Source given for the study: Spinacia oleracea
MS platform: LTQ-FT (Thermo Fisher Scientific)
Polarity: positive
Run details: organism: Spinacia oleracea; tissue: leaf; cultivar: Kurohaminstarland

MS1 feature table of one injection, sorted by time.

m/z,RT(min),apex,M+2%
966.292,22.25,1.3e4,-
381.036,22.29,1.0e4,-
481.307,22.32,2.0e4,-
610.213,22.32,1.3e4,-
394.876,22.32,1.1e4,-
425.249,22.32,1.1e4,-
672.251,22.32,9.7e3,-
637.214,22.35,2.8e4,-
427.285,22.35,2.6e4,-
614.251,22.35,2.6e4,-
489.635,22.35,2.2e4,-
789.746,22.35,1.9e4,-
425.256,22.35,1.9e4,-
502.572,22.35,1.7e4,-
460.692,22.35,1.5e4,-
1089.593,22.35,1.5e4,-
368.556,22.35,1.4e4,-
847.230,22.35,1.3e4,-
771.273,22.42,2.4e4,-
789.776,22.42,1.6e4,-
469.354,22.42,9.7e3,-
497.312,22.46,2.8e4,-
479.301,22.46,2.5e4,-
919.253,22.46,1.6e4,-
921.415,22.46,1.2e4,-
966.291,22.49,1.8e4,-
394.896,22.49,1.5e4,-
502.596,22.49,1.4e4,-
817.220,22.49,1.2e4,-
839.337,22.52,3.0e4,-
541.283,22.52,1.2e4,-
887.393,22.52,1.2e4,-
614.300,22.52,9.7e3,-
405.207,22.56,7.9e3,-
1009.284,22.59,1.5e4,-
1139.656,22.59,1.3e4,-
1069.342,22.62,1.9e4,-
681.385,22.62,8.6e3,-
425.277,22.65,1.4e4,-
491.301,22.65,1.4e4,-
